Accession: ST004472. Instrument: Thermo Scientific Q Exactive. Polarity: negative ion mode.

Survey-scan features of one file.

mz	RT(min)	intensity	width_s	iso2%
74.044	11.90	1.4e5	2	-
118.082	11.90	1.0e5	4	-
184.994	11.90	6.4e5	2	-
306.040	11.90	5.1e5	6	-
134.047	11.90	4.0e5	3	-
87.027	11.90	2.3e5	9	-
105.989	11.91	4.8e5	5	-
135.030	11.91	3.1e5	12	-
116.031	11.91	2.6e5	2	-
247.948	11.91	1.4e5	7	-
74.999	11.92	4.2e5	4	-
122.975	11.92	5.4e5	4	-
71.013	11.92	1.2e5	13	-
83.025	11.93	4.3e5	5	-
116.112	11.93	2.3e5	4	-
307.040	11.94	3.0e5	35	-
72.993	11.94	2.5e5	16	-
191.019	11.94	2.5e5	51	-
73.020	11.94	3.8e5	4	-
74.999	11.95	4.8e5	3	-
153.059	11.95	1.0e5	6	-
131.044	11.95	4.5e5	11	-
134.047	11.95	4.1e5	3	-
87.027	11.95	2.6e5	1	-
184.996	11.96	8.0e5	7	-
104.034	11.96	3.4e5	11	-
247.047	11.96	2.3e5	10	-
253.086	11.96	1.1e5	10	-
72.993	11.96	3.0e5	5	-
327.046	11.96	1.5e5	9	-
304.061	11.97	1.6e5	11	-
185.154	11.98	6.9e5	2	-
92.062	11.98	2.5e5	3	-
244.974	11.98	2.7e5	6	-
222.944	11.98	1.7e5	7	-
306.048	11.99	6.3e5	47	-
220.948	11.99	5.3e5	8	-
83.025	11.99	4.6e5	6	-
148.051	11.99	4.5e5	7	-
165.019	11.99	4.0e5	17	-
92.007	11.99	2.5e5	4	-
118.001	11.99	1.1e5	6	-
134.047	12.01	4.0e5	3	-
244.977	12.01	2.1e5	4	-
73.020	12.02	3.7e5	4	-
160.842	12.02	1.4e5	26	-
123.092	12.02	1.2e5	3	-
185.156	12.02	8.5e5	6	-
74.044	12.02	1.6e5	8	-
118.082	12.02	1.2e5	6	-
128.035	12.03	7.2e5	8	-
117.038	12.03	5.8e5	11	-
105.989	12.03	5.0e5	6	-
131.044	12.03	4.9e5	8	-
133.014	12.03	1.5e5	47	-
259.076	12.03	1.2e5	33	-
159.029	12.04	5.1e5	14	-
153.058	12.04	1.4e5	4	-
74.999	12.04	4.8e5	3	-
92.007	12.04	2.6e5	3	-
122.045	12.05	5.2e5	16	-
72.993	12.05	2.4e5	1	-
147.030	12.06	1.1e5	52	-
73.020	12.06	4.0e5	4	-
221.155	12.06	3.9e5	2	-
223.056	12.07	6.2e5	7	-
72.993	12.07	2.7e5	1	-
162.839	12.07	1.2e5	11	-
74.999	12.07	5.4e5	2	-
105.989	12.07	4.7e5	2	-
89.024	12.08	5.9e5	4	-
73.029	12.08	4.1e5	2	-
128.071	12.08	2.6e5	28	-
123.004	12.08	1.3e5	19	-
307.049	12.08	1.2e5	19	-
221.160	12.09	4.9e5	11	-
72.993	12.09	2.6e5	5	-
223.159	12.09	1.6e5	11	-
333.043	12.09	1.1e5	7	-
205.051	12.09	1.0e5	40	-
73.020	12.10	3.9e5	2	-
225.054	12.10	3.1e5	37	-
76.039	12.10	2.2e5	15	-
166.983	12.10	1.0e5	43	-
74.999	12.11	5.2e5	2	-
105.989	12.11	4.9e5	4	-
131.035	12.11	3.0e5	20	-
71.013	12.12	1.5e5	24	-
117.075	12.13	3.0e5	15	-
143.023	12.13	2.6e5	45	-
113.024	12.13	1.5e5	41	-
247.943	12.13	1.1e5	7	-
350.109	12.14	5.5e5	17	-
327.100	12.14	4.8e5	40	-
73.020	12.14	4.2e5	3	-
241.012	12.14	2.9e5	7	-
187.097	12.14	1.7e5	8	-
156.027	12.14	1.5e5	24	-
89.024	12.15	6.3e5	5	-
148.051	12.15	5.0e5	12	-
